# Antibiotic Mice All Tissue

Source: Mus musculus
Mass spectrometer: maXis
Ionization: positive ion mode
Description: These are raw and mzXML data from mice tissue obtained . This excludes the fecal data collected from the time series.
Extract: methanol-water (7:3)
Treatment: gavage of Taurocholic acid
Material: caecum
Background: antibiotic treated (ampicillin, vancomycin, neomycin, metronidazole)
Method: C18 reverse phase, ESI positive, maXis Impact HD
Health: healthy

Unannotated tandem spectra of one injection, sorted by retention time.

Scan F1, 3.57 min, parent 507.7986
Ion m/z | Height
---: | ---:
314.1732 | 32
243.1452 | 32
242.1464 | 56
229.1535 | 53
193.1020 | 46
147.1178 | 48
136.0780 | 100
131.1201 | 54
129.1077 | 32
86.0992 | 50

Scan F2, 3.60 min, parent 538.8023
Ion m/z | Height
---: | ---:
537.2749 | 40
536.2675 | 40
449.2390 | 32
332.1609 | 69
313.1750 | 31
213.1568 | 95
185.1644 | 100
185.0930 | 96
157.0993 | 27
120.0827 | 31

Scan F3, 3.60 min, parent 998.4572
Ion m/z | Height
---: | ---:
998.4620 | 100
996.5445 | 33
699.3231 | 15
640.3276 | 14
639.3235 | 30
621.3167 | 27
472.2628 | 23
471.2567 | 62
332.1457 | 18
263.1373 | 13

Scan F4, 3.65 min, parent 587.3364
Ion m/z | Height
---: | ---:
357.1742 | 34
244.1321 | 18
244.0918 | 100
229.1544 | 19
226.1221 | 27
213.1205 | 18
201.1173 | 17
173.1253 | 19
136.0753 | 20
133.0613 | 35

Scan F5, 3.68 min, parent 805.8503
Ion m/z | Height
---: | ---:
805.8562 | 100
803.4257 | 19
802.4103 | 19
644.4424 | 15
548.2868 | 14
420.2261 | 19
244.1074 | 22
234.1449 | 34
208.0610 | 16
159.0919 | 20

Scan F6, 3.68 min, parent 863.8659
Ion m/z | Height
---: | ---:
863.8688 | 100
712.8053 | 10
522.1950 | 19
494.2041 | 20
420.2269 | 17
359.1314 | 31
302.1125 | 29
274.1168 | 20
234.1444 | 39
147.1124 | 15

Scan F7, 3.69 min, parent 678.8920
Ion m/z | Height
---: | ---:
501.3026 | 20
343.2267 | 18
314.1706 | 15
230.1587 | 14
229.1552 | 24
215.1384 | 100
199.1423 | 42
171.1504 | 21
136.0768 | 26
129.1036 | 24

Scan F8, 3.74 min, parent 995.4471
Ion m/z | Height
---: | ---:
995.4537 | 50
794.3711 | 9
793.3492 | 13
621.3157 | 9
505.3035 | 30
477.2938 | 8
439.2412 | 8
263.1391 | 14
230.1551 | 7
229.1536 | 100

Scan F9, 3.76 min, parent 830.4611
Ion m/z | Height
---: | ---:
830.4623 | 69
626.3517 | 26
512.3108 | 48
484.3131 | 29
413.2386 | 29
399.2249 | 100
328.1855 | 48
319.1598 | 28
300.1558 | 41
229.1533 | 26

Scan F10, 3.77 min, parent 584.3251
Ion m/z | Height
---: | ---:
479.2613 | 25
282.1787 | 23
229.1516 | 31
229.1148 | 30
215.1404 | 25
211.1446 | 42
201.1252 | 28
187.1062 | 21
183.1484 | 100
177.0564 | 27

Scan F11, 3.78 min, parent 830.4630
Ion m/z | Height
---: | ---:
830.4651 | 100
512.3108 | 55
432.2417 | 26
399.2245 | 100
328.1859 | 35
301.1604 | 26
300.1553 | 49
270.1469 | 28
229.1549 | 50
187.1098 | 33

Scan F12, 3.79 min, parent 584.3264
Ion m/z | Height
---: | ---:
441.1897 | 21
395.2608 | 15
282.1797 | 23
229.1538 | 16
229.1178 | 16
211.1439 | 22
183.1505 | 48
177.0535 | 100
169.0996 | 13
147.0451 | 19

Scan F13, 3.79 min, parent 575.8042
Ion m/z | Height
---: | ---:
356.2183 | 14
342.2018 | 12
243.1323 | 12
229.1168 | 12
227.1749 | 37
215.1368 | 11
201.1230 | 20
199.1805 | 100
187.1066 | 38
86.0977 | 16

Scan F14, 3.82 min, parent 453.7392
Ion m/z | Height
---: | ---:
288.2057 | 55
251.1378 | 52
245.0851 | 40
234.1226 | 100
217.0929 | 75
213.1263 | 36
175.1169 | 88
175.0906 | 38
130.0673 | 38
120.0807 | 98

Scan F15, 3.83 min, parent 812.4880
Ion m/z | Height
---: | ---:
599.3523 | 32
598.3532 | 98
581.3445 | 30
580.3427 | 100
570.3606 | 26
485.2727 | 32
481.2693 | 30
467.2588 | 55
368.1938 | 31
215.1370 | 59

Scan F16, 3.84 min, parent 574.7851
Ion m/z | Height
---: | ---:
346.0799 | 33
341.2122 | 50
327.1932 | 28
265.1520 | 85
243.1347 | 30
242.1468 | 53
215.1338 | 62
214.1150 | 70
186.1242 | 87
120.0815 | 100

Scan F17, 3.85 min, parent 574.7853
Ion m/z | Height
---: | ---:
346.0870 | 35
341.2181 | 48
312.1958 | 41
265.1552 | 38
243.1392 | 34
242.1506 | 60
215.1387 | 100
214.1178 | 52
186.1232 | 53
120.0792 | 44

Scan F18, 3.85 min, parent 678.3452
Ion m/z | Height
---: | ---:
377.1873 | 16
376.1888 | 47
303.1643 | 20
264.1039 | 19
263.1019 | 100
235.1074 | 65
232.1276 | 19
185.1281 | 10
175.1088 | 15
120.0809 | 12

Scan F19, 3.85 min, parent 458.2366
Ion m/z | Height
---: | ---:
252.1089 | 15
251.1508 | 21
230.0745 | 17
223.1102 | 17
147.1136 | 16
136.0753 | 81
129.1021 | 20
120.0806 | 100
110.0713 | 57
86.0984 | 26

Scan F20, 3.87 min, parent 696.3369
Ion m/z | Height
---: | ---:
696.3399 | 70
417.2134 | 38
381.1740 | 22
346.1762 | 29
316.1641 | 43
245.1280 | 36
216.0977 | 29
169.0966 | 100
141.1005 | 41
120.0822 | 43

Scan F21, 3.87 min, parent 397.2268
Ion m/z | Height
---: | ---:
391.1944 | 18
317.1173 | 20
244.1297 | 31
234.1476 | 100
226.1161 | 42
203.1197 | 22
173.1280 | 89
129.1041 | 39
120.0821 | 20
110.0708 | 21

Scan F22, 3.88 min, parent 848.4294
Ion m/z | Height
---: | ---:
846.4457 | 22
845.4658 | 14
844.4733 | 12
543.2868 | 22
542.2836 | 100
514.2872 | 31
443.2150 | 32
429.2017 | 30
229.1540 | 19
228.0588 | 15

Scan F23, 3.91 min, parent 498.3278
Ion m/z | Height
---: | ---:
322.2128 | 23
248.1267 | 17
234.1125 | 41
229.1545 | 53
178.0604 | 15
177.0550 | 100
171.1129 | 14
145.0295 | 20
143.1197 | 28
136.0771 | 15

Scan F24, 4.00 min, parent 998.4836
Ion m/z | Height
---: | ---:
998.4908 | 100
539.2816 | 10
477.2718 | 15
263.1375 | 25
215.1400 | 8
213.1242 | 8
208.0643 | 7
207.0652 | 12
201.1203 | 9
116.0708 | 13

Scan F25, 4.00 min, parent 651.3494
Ion m/z | Height
---: | ---:
651.3521 | 57
537.3050 | 27
536.2991 | 78
500.2708 | 25
424.2138 | 20
423.2114 | 100
395.2167 | 66
282.1336 | 50
263.1450 | 20
229.1513 | 52

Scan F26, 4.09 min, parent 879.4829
Ion m/z | Height
---: | ---:
879.4901 | 46
761.4323 | 28
760.4271 | 81
648.3427 | 28
647.3387 | 100
548.2717 | 30
484.2820 | 92
406.1951 | 30
355.2318 | 51
242.1481 | 81

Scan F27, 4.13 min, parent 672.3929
Ion m/z | Height
---: | ---:
541.3054 | 25
428.2125 | 100
400.2178 | 46
357.1774 | 95
339.1655 | 26
329.1820 | 54
286.1380 | 29
244.0935 | 98
242.1504 | 30
185.1266 | 47

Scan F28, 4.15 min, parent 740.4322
Ion m/z | Height
---: | ---:
726.4153 | 26
642.3589 | 26
641.3624 | 100
513.2984 | 35
453.2501 | 33
385.2460 | 25
317.1806 | 51
293.1145 | 25
265.1168 | 26
189.1244 | 36

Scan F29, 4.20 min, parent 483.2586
Ion m/z | Height
---: | ---:
466.2888 | 19
438.2973 | 25
277.2140 | 15
261.1605 | 25
233.1661 | 35
229.1135 | 18
217.1327 | 19
177.0553 | 100
120.0805 | 47
98.9868 | 15

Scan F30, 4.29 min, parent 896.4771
Ion m/z | Height
---: | ---:
896.4816 | 17
492.2938 | 45
491.2864 | 100
424.1861 | 14
360.1912 | 56
261.1188 | 37
243.1365 | 21
233.1268 | 17
177.0541 | 15
136.0748 | 16

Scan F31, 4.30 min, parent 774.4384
Ion m/z | Height
---: | ---:
546.2789 | 17
518.2997 | 25
462.2669 | 14
433.2023 | 37
376.1775 | 11
300.1527 | 15
247.1398 | 24
229.1545 | 100
219.1477 | 21
120.0802 | 17

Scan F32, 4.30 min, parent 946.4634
Ion m/z | Height
---: | ---:
480.2753 | 13
460.2528 | 11
383.1557 | 10
336.1096 | 10
225.0839 | 9
216.1411 | 11
215.1364 | 100
213.1528 | 9
207.0701 | 16
177.0491 | 9

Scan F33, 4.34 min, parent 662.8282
Ion m/z | Height
---: | ---:
480.2723 | 9
417.1823 | 8
330.2057 | 7
302.1334 | 9
217.1216 | 10
215.1406 | 7
204.1104 | 11
203.1012 | 100
203.0728 | 10
187.1097 | 13

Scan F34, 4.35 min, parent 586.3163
Ion m/z | Height
---: | ---:
263.1386 | 9
215.1440 | 9
213.1614 | 32
191.1166 | 10
186.1706 | 12
185.1655 | 100
173.0933 | 24
147.1140 | 20
130.0889 | 12
120.0801 | 32

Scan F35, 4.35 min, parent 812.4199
Ion m/z | Height
---: | ---:
812.4218 | 25
622.3247 | 36
510.2387 | 28
509.2375 | 73
462.2746 | 29
265.1537 | 21
263.1023 | 31
247.1438 | 100
219.1494 | 30
191.1041 | 21

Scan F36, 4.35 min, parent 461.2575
Ion m/z | Height
---: | ---:
337.2482 | 68
308.1782 | 59
263.1402 | 45
227.1082 | 59
185.1693 | 43
177.0541 | 84
136.0758 | 52
120.0802 | 100
110.0707 | 59
104.0523 | 51

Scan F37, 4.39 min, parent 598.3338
Ion m/z | Height
---: | ---:
480.2809 | 12
464.2794 | 12
463.2736 | 29
462.2698 | 100
400.2610 | 16
337.2474 | 39
229.1532 | 22
229.1181 | 12
211.1472 | 12
110.0707 | 12

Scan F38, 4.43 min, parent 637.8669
Ion m/z | Height
---: | ---:
489.3109 | 9
425.3108 | 27
327.2443 | 10
326.2417 | 64
229.1535 | 11
228.1779 | 10
227.1744 | 100
213.1589 | 8
199.1796 | 45
199.1431 | 15

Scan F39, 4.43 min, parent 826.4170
Ion m/z | Height
---: | ---:
826.4156 | 36
598.2688 | 22
541.2471 | 25
442.1788 | 100
385.2424 | 52
312.1416 | 31
311.1390 | 81
286.1731 | 78
283.1458 | 42
229.1528 | 94

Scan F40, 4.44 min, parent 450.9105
Ion m/z | Height
---: | ---:
435.2818 | 32
293.2093 | 100
257.1421 | 25
215.1383 | 85
214.1183 | 52
197.1295 | 64
136.0758 | 23
120.0823 | 40
110.0724 | 88
86.0999 | 26

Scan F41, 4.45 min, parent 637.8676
Ion m/z | Height
---: | ---:
588.3785 | 8
489.3119 | 8
425.3111 | 25
327.2471 | 13
326.2431 | 64
228.1774 | 14
227.1746 | 100
199.1794 | 51
199.1432 | 16
171.1489 | 9

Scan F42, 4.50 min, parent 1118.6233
Ion m/z | Height
---: | ---:
1118.6268 | 38
793.3801 | 5
695.3214 | 8
694.3184 | 17
589.3834 | 6
588.3757 | 14
533.2618 | 5
532.2566 | 29
531.2568 | 100
425.3093 | 5

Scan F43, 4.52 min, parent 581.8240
Ion m/z | Height
---: | ---:
327.2031 | 20
293.2106 | 17
288.2014 | 14
263.1375 | 15
259.1064 | 14
228.1337 | 13
213.1583 | 64
186.1678 | 25
185.1636 | 100
175.1168 | 16

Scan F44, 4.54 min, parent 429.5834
Ion m/z | Height
---: | ---:
414.2325 | 9
276.1294 | 12
217.1267 | 11
187.0806 | 13
173.1286 | 10
166.0972 | 10
165.0902 | 100
147.1100 | 15
121.1040 | 13
116.0727 | 21

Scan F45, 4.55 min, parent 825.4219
Ion m/z | Height
---: | ---:
498.2885 | 16
480.2696 | 12
464.2969 | 9
462.2631 | 29
424.1449 | 10
316.1935 | 11
213.1222 | 14
204.1040 | 14
203.1014 | 100
177.0559 | 14

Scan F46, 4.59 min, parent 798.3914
Ion m/z | Height
---: | ---:
480.2693 | 12
463.2797 | 13
462.2623 | 24
336.1526 | 20
314.2072 | 18
229.1541 | 11
207.0630 | 16
201.1237 | 17
173.0922 | 100
136.0773 | 23

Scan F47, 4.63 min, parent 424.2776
Ion m/z | Height
---: | ---:
233.1648 | 9
214.1216 | 13
213.1228 | 100
177.0509 | 7
160.0913 | 7
158.0894 | 8
120.0821 | 10
116.0693 | 21
110.0704 | 8
86.0981 | 8

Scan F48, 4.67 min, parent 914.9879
Ion m/z | Height
---: | ---:
914.9979 | 8
460.2908 | 13
458.2750 | 7
454.2684 | 17
327.2343 | 23
326.2312 | 100
308.2209 | 18
244.1278 | 12
207.0624 | 6
187.1104 | 8

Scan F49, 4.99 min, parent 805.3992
Ion m/z | Height
---: | ---:
717.3165 | 23
633.3159 | 18
475.2542 | 39
363.1702 | 21
362.1690 | 100
261.1573 | 18
233.1604 | 20
215.1002 | 58
187.1072 | 31
120.0811 | 26

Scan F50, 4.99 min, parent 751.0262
Ion m/z | Height
---: | ---:
637.2906 | 11
479.2092 | 16
451.2026 | 11
433.1906 | 12
316.1490 | 58
307.2622 | 18
251.1014 | 19
201.1215 | 58
173.1262 | 100
159.0915 | 14

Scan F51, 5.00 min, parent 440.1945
Ion m/z | Height
---: | ---:
397.2599 | 8
355.2415 | 7
351.0862 | 10
337.2358 | 13
265.1521 | 8
178.0586 | 11
177.0546 | 100
145.0283 | 31
136.0775 | 6
117.0365 | 6

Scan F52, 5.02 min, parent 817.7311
Ion m/z | Height
---: | ---:
479.2114 | 33
451.2168 | 12
377.2817 | 11
317.1478 | 17
316.1493 | 50
229.1540 | 12
203.0978 | 12
202.1273 | 13
201.1227 | 72
173.1272 | 100

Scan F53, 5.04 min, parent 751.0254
Ion m/z | Height
---: | ---:
679.3349 | 14
479.2126 | 26
451.2081 | 14
317.1538 | 13
316.1476 | 82
201.1225 | 56
174.1307 | 12
173.1272 | 100
159.0915 | 9
136.0755 | 9

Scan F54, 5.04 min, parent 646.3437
Ion m/z | Height
---: | ---:
328.2272 | 11
263.1400 | 11
216.1407 | 12
215.1366 | 100
189.1227 | 42
159.0905 | 56
143.1194 | 17
132.1010 | 13
130.0654 | 19
120.0830 | 11

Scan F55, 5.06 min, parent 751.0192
Ion m/z | Height
---: | ---:
679.3356 | 17
479.2110 | 23
451.2178 | 19
317.1505 | 17
316.1468 | 82
251.1025 | 10
201.1219 | 58
174.1281 | 10
173.1273 | 100
159.0921 | 14

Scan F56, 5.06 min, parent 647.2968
Ion m/z | Height
---: | ---:
274.1120 | 15
263.1374 | 18
215.1351 | 61
189.1218 | 100
177.0526 | 11
160.0933 | 16
159.0920 | 84
143.1198 | 28
130.0630 | 32
120.0778 | 18

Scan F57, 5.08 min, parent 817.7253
Ion m/z | Height
---: | ---:
761.3839 | 9
665.2860 | 16
637.2885 | 11
479.2108 | 35
451.2133 | 22
317.1515 | 16
316.1473 | 100
202.1250 | 11
201.1207 | 64
173.1271 | 89

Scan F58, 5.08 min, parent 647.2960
Ion m/z | Height
---: | ---:
384.2080 | 16
375.2003 | 14
358.1705 | 14
263.1353 | 17
215.1345 | 16
189.1216 | 100
159.0898 | 35
143.1179 | 28
132.1009 | 18
130.0658 | 28

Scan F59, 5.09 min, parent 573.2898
Ion m/z | Height
---: | ---:
311.1597 | 17
284.1654 | 24
283.1628 | 100
267.1360 | 8
263.1371 | 17
239.1411 | 10
172.0966 | 11
170.0806 | 20
120.0799 | 12
116.0694 | 8

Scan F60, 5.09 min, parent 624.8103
Ion m/z | Height
---: | ---:
623.0281 | 18
622.0261 | 100
247.1092 | 11

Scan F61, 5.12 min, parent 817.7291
Ion m/z | Height
---: | ---:
817.7261 | 32
665.2905 | 19
637.2956 | 13
480.2189 | 14
479.2116 | 38
451.2187 | 31
316.1489 | 98
251.1034 | 12
201.1231 | 79
173.1279 | 100

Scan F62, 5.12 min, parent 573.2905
Ion m/z | Height
---: | ---:
311.1556 | 17
284.1680 | 14
283.1663 | 100
263.1364 | 14
204.0989 | 7
172.0977 | 13
170.0781 | 8
154.0478 | 8
120.0816 | 16
116.0727 | 8

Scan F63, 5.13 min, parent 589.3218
Ion m/z | Height
---: | ---:
361.1738 | 7
333.1795 | 11
317.1830 | 8
289.1559 | 4
267.1688 | 10
229.1532 | 8
221.0971 | 11
220.0960 | 100
176.1051 | 8
116.0689 | 5

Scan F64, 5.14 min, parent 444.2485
Ion m/z | Height
---: | ---:
279.1693 | 4
252.1778 | 7
251.1748 | 31
235.1423 | 8
207.1480 | 22
140.1059 | 13
139.0939 | 8
138.0920 | 100
133.1048 | 5
122.0602 | 13

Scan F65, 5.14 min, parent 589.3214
Ion m/z | Height
---: | ---:
289.1869 | 9
267.1680 | 22
265.1526 | 10
229.1530 | 9
221.0995 | 17
220.0954 | 100
199.1856 | 10
176.1076 | 11
116.0718 | 18
110.0677 | 8

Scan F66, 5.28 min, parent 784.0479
Ion m/z | Height
---: | ---:
479.2130 | 34
451.2156 | 22
443.2961 | 17
317.1502 | 18
316.1488 | 89
281.2450 | 61
263.2320 | 31
251.1023 | 16
201.1227 | 81
173.1290 | 100

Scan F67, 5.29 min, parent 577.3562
Ion m/z | Height
---: | ---:
577.3560 | 100
506.3354 | 12
505.3381 | 54
289.1914 | 9
263.1363 | 12
209.1360 | 12
173.1344 | 12
170.0582 | 11
129.0997 | 9
86.0977 | 21

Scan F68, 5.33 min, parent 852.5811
Ion m/z | Height
---: | ---:
496.2767 | 6
381.2977 | 7
380.3003 | 28
379.2947 | 100
365.3204 | 5
362.2852 | 15
361.2841 | 52
359.2288 | 6
229.1570 | 6
86.0977 | 5

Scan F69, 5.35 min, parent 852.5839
Ion m/z | Height
---: | ---:
496.2687 | 6
381.3141 | 5
380.2955 | 27
379.2918 | 100
365.3240 | 7
363.2952 | 5
362.2863 | 20
361.2844 | 44
344.2639 | 7
120.0814 | 6

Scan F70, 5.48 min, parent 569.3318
Ion m/z | Height
---: | ---:
341.1844 | 16
314.1922 | 7
313.1910 | 53
229.1579 | 6
228.1022 | 8
201.1123 | 15
200.1065 | 100
116.0717 | 13
110.0723 | 8
86.0967 | 11

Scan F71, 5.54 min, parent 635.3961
Ion m/z | Height
---: | ---:
635.3985 | 100
564.3844 | 10
563.3781 | 19
287.2036 | 10
264.1170 | 10
213.1261 | 11
191.1088 | 16
151.0753 | 11
110.0731 | 13
109.1050 | 11

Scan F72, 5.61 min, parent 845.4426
Ion m/z | Height
---: | ---:
689.3710 | 32
688.3727 | 53
491.2927 | 18
470.2402 | 16
378.2001 | 23
348.1902 | 15
347.1914 | 60
329.1795 | 19
242.1500 | 19
219.1322 | 100

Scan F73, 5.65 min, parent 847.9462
Ion m/z | Height
---: | ---:
689.3643 | 25
527.2469 | 36
414.1631 | 100
347.1909 | 41
343.1284 | 31
317.1802 | 90
246.1455 | 60
219.1326 | 59
189.1194 | 24
120.0781 | 30

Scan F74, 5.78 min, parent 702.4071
Ion m/z | Height
---: | ---:
587.3484 | 4
474.2578 | 9
361.1866 | 4
334.1873 | 13
333.1795 | 100
287.1774 | 14
229.1537 | 3
227.1759 | 4
199.1786 | 5
116.0712 | 5

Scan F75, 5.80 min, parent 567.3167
Ion m/z | Height
---: | ---:
339.1707 | 8
311.1767 | 4
229.1539 | 8
227.0910 | 17
226.0847 | 100
199.0936 | 7
198.0909 | 70
151.0724 | 4
116.0708 | 8
86.0994 | 6

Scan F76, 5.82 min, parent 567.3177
Ion m/z | Height
---: | ---:
339.1676 | 13
227.0869 | 9
226.0847 | 100
199.0942 | 6
198.0897 | 34
170.0938 | 5
167.0731 | 11
153.0935 | 6
151.0767 | 6
147.1139 | 5

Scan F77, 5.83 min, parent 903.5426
Ion m/z | Height
---: | ---:
592.3122 | 6
591.3046 | 18
590.2990 | 31
589.2950 | 100
475.1639 | 5
417.3358 | 5
339.1732 | 7
299.1765 | 5
221.0929 | 6
213.1210 | 5

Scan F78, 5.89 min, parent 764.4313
Ion m/z | Height
---: | ---:
526.3234 | 18
476.1739 | 31
475.1659 | 100
472.2755 | 19
413.2377 | 14
300.1525 | 22
299.1377 | 31
215.1446 | 13
184.0717 | 36
120.0807 | 10

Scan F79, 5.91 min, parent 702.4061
Ion m/z | Height
---: | ---:
587.3407 | 3
474.2598 | 8
446.2658 | 5
402.2419 | 3
361.1725 | 3
334.1820 | 17
333.1796 | 100
287.1741 | 11
229.1540 | 5
116.0718 | 5

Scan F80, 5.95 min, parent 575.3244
Ion m/z | Height
---: | ---:
399.2513 | 15
319.1820 | 34
300.1811 | 10
299.1732 | 44
272.1820 | 31
271.1788 | 100
172.1144 | 15
158.0951 | 14
124.1103 | 10
116.0715 | 12

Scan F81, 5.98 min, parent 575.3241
Ion m/z | Height
---: | ---:
399.2507 | 19
319.1835 | 19
299.1739 | 38
272.1824 | 30
271.1790 | 100
229.1495 | 9
206.0997 | 11
172.1154 | 12
158.0950 | 11
116.0707 | 8

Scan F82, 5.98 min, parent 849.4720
Ion m/z | Height
---: | ---:
734.4129 | 17
480.2473 | 70
438.1951 | 23
437.1920 | 100
416.2098 | 18
415.2110 | 49
315.1672 | 22
287.1759 | 23
135.0784 | 20
119.0856 | 37

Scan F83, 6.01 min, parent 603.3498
Ion m/z | Height
---: | ---:
327.1028 | 23
217.0845 | 12
205.1203 | 28
191.1049 | 35
189.1661 | 13
165.0960 | 16
153.1285 | 12
152.0761 | 12
151.0759 | 100
120.0790 | 19

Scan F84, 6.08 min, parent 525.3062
Ion m/z | Height
---: | ---:
297.1575 | 5
270.1625 | 3
269.1639 | 32
185.0775 | 18
184.0740 | 100
177.1263 | 3
156.0813 | 3
119.0858 | 4
116.0700 | 4
86.0974 | 3

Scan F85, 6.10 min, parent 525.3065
Ion m/z | Height
---: | ---:
310.2014 | 4
298.1529 | 5
297.1584 | 5
270.1682 | 9
269.1654 | 52
185.0768 | 21
184.0741 | 100
116.0729 | 7
97.1016 | 5
86.0989 | 5

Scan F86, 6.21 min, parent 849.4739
Ion m/z | Height
---: | ---:
734.4083 | 21
621.3276 | 16
569.3315 | 13
481.2513 | 27
480.2498 | 100
428.2537 | 14
412.2205 | 15
315.1688 | 34
287.1753 | 26
229.1522 | 23

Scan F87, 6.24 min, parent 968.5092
Ion m/z | Height
---: | ---:
968.5118 | 100
966.5034 | 3
925.4684 | 4
924.4787 | 3
854.4480 | 3
690.3730 | 3
550.2733 | 2
549.2654 | 4
494.3135 | 3
261.1540 | 2

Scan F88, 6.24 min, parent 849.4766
Ion m/z | Height
---: | ---:
734.4104 | 25
621.3260 | 16
525.3105 | 14
481.2529 | 22
480.2480 | 100
428.2519 | 11
412.2235 | 22
315.1664 | 26
287.1721 | 19
229.1548 | 19

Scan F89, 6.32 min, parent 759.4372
Ion m/z | Height
---: | ---:
478.2683 | 8
477.2654 | 21
245.1257 | 7
228.1318 | 8
200.1398 | 12
185.0773 | 11
184.0733 | 100
136.0789 | 6
132.1019 | 7
86.0976 | 8

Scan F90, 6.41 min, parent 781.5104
Ion m/z | Height
---: | ---:
781.5113 | 14
667.4359 | 9
666.4413 | 28
638.4670 | 11
553.3623 | 19
526.3735 | 13
504.2863 | 8
185.0772 | 11
184.0724 | 100
116.0751 | 8

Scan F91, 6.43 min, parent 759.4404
Ion m/z | Height
---: | ---:
693.8815 | 4
501.3046 | 4
478.2710 | 7
477.2763 | 23
346.1675 | 9
300.1767 | 4
280.1157 | 4
185.0750 | 9
184.0738 | 100
136.0764 | 6

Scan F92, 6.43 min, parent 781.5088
Ion m/z | Height
---: | ---:
781.5159 | 16
666.4464 | 23
554.3690 | 12
553.3522 | 11
525.3752 | 19
440.2705 | 7
413.2741 | 7
335.2090 | 7
184.0714 | 100
116.0730 | 11

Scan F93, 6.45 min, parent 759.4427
Ion m/z | Height
---: | ---:
478.2681 | 14
477.2662 | 31
459.2549 | 8
346.1707 | 7
234.1542 | 5
233.1479 | 13
221.1214 | 3
185.0758 | 4
184.0736 | 100
131.0853 | 4

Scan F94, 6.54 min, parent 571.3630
Ion m/z | Height
---: | ---:
496.3566 | 10
248.1049 | 8
247.0972 | 12
218.0853 | 10
217.0841 | 44
187.1056 | 8
185.0822 | 8
184.0732 | 100
177.0977 | 7
147.1213 | 9

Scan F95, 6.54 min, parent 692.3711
Ion m/z | Height
---: | ---:
692.3707 | 100
622.0447 | 8
365.3230 | 7
358.2091 | 7
247.1862 | 7
244.0865 | 9
200.0391 | 7
185.0800 | 7
184.1063 | 7
177.0215 | 9

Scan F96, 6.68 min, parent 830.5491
Ion m/z | Height
---: | ---:
520.3294 | 5
519.3243 | 30
519.2710 | 2
518.3213 | 100
496.3455 | 4
460.2491 | 11
459.2478 | 41
184.0704 | 3
104.1076 | 33

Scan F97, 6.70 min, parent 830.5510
Ion m/z | Height
---: | ---:
520.3272 | 8
519.3239 | 25
519.2753 | 3
518.3209 | 100
460.2499 | 7
459.2471 | 27
364.2285 | 2
229.1385 | 2
104.1072 | 38
86.0965 | 3

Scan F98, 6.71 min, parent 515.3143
Ion m/z | Height
---: | ---:
460.2411 | 4
459.2472 | 100
459.1497 | 2
313.2768 | 8
240.1017 | 2
146.9815 | 5
107.0869 | 2
104.1069 | 46
86.0964 | 5

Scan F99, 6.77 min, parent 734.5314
Ion m/z | Height
---: | ---:
440.3038 | 4
439.2997 | 29
438.2956 | 100
420.2862 | 17
364.2601 | 5
284.2940 | 25
267.2876 | 7
266.2835 | 45
184.0727 | 17
155.0104 | 6

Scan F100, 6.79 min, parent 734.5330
Ion m/z | Height
---: | ---:
439.2980 | 31
438.2982 | 100
420.2829 | 22
364.2619 | 11
284.2928 | 28
267.2901 | 6
266.2831 | 45
198.0516 | 7
184.0732 | 32
155.0095 | 21

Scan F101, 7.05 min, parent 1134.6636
Ion m/z | Height
---: | ---:
553.1279 | 6
528.3109 | 13
527.3240 | 24
526.3131 | 100
508.3080 | 25
421.2751 | 15
355.2906 | 6
342.3101 | 8
341.2993 | 37
106.0497 | 8

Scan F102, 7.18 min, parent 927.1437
Ion m/z | Height
---: | ---:
554.2700 | 6
483.2527 | 6
431.2236 | 7
349.2284 | 6
339.2815 | 9
338.2787 | 39
337.2732 | 100
319.0867 | 6
301.1408 | 8
244.1270 | 7

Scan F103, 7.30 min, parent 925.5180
Ion m/z | Height
---: | ---:
558.2868 | 6
525.2938 | 6
473.2725 | 11
455.3453 | 6
339.2790 | 7
338.2796 | 27
337.2746 | 100
311.1286 | 6
306.2893 | 6
184.0766 | 10

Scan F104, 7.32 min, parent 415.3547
Ion m/z | Height
---: | ---:
205.0904 | 4
191.1085 | 33
177.0892 | 10
165.0900 | 3
151.0756 | 100
145.1070 | 5
135.0820 | 5
123.0800 | 8
107.0510 | 4
85.0305 | 6

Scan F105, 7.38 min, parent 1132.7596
Ion m/z | Height
---: | ---:
616.3761 | 2
606.3237 | 3
547.3525 | 5
546.3535 | 15
525.3774 | 29
524.3706 | 100
521.3322 | 2
184.0718 | 5
155.0063 | 3
104.1077 | 6

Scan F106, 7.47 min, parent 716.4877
Ion m/z | Height
---: | ---:
307.2858 | 20
306.2789 | 100
293.2074 | 5
235.1881 | 5
233.1898 | 5
191.0809 | 6
184.0810 | 12
183.1127 | 5
131.0448 | 6
109.0975 | 5

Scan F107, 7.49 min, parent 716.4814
Ion m/z | Height
---: | ---:
319.2085 | 5
317.1523 | 4
307.2798 | 28
306.2797 | 100
306.2196 | 7
219.0869 | 4
200.1724 | 5
184.0728 | 22
165.0911 | 5
151.1130 | 6

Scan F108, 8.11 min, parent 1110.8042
Ion m/z | Height
---: | ---:
784.5835 | 14
783.5735 | 36
782.5652 | 100
782.4606 | 8
781.5576 | 15
780.5525 | 28
724.4969 | 7
723.4971 | 14
599.4997 | 5
146.9850 | 6

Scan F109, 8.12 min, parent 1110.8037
Ion m/z | Height
---: | ---:
797.9434 | 4
784.5546 | 12
783.5679 | 48
783.4756 | 6
782.5665 | 100
782.3953 | 5
781.5432 | 18
780.5418 | 23
723.4934 | 6
721.4651 | 4

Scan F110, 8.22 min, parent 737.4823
Ion m/z | Height
---: | ---:
737.4836 | 61
640.4326 | 4
270.1849 | 4
185.0758 | 6
184.0730 | 100

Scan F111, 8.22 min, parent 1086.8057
Ion m/z | Height
---: | ---:
784.5617 | 22
783.5731 | 51
782.5648 | 100
782.4612 | 4
781.5674 | 15
780.5536 | 26
724.4933 | 7
723.4944 | 12
721.5002 | 5
146.9857 | 6

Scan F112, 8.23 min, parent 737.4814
Ion m/z | Height
---: | ---:
737.4814 | 98
734.5630 | 4
719.4636 | 3
693.4520 | 4
641.4391 | 4
640.4216 | 9
622.4156 | 2
186.0758 | 3
185.0760 | 10
184.0724 | 100

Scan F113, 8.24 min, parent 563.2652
Ion m/z | Height
---: | ---:
563.2610 | 100
546.2557 | 3
544.0442 | 3
506.2497 | 3
504.2448 | 8
490.2496 | 4
335.2867 | 3
181.1593 | 3
109.0667 | 3
97.0647 | 3

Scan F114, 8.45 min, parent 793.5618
Ion m/z | Height
---: | ---:
652.5474 | 7
651.5258 | 18
621.4825 | 6
543.3897 | 5
186.1404 | 5
186.0802 | 13
185.0767 | 10
184.0714 | 100
105.0702 | 7
95.0870 | 5

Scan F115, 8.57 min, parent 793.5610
Ion m/z | Height
---: | ---:
789.5130 | 6
655.5723 | 10
652.5323 | 8
652.4932 | 7
651.5446 | 20
385.2801 | 6
236.0688 | 6
184.0730 | 100
157.1217 | 8
121.1024 | 7

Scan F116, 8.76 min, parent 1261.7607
Ion m/z | Height
---: | ---:
367.1309 | 11
366.1382 | 100
205.0730 | 4
204.0877 | 21
186.0791 | 7
186.0581 | 6
184.0721 | 4

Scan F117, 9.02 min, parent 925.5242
Ion m/z | Height
---: | ---:
783.5674 | 9
782.5651 | 17
625.5163 | 7
338.2766 | 38
337.2705 | 100
305.9728 | 17
283.9926 | 10
184.0721 | 33
146.9707 | 7
133.1024 | 9

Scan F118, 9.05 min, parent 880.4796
Ion m/z | Height
---: | ---:
603.5374 | 9
578.2597 | 10
577.5211 | 14
306.9768 | 17
305.9768 | 100
285.0002 | 10
283.9986 | 65
269.0020 | 12
268.0029 | 36
265.9809 | 9
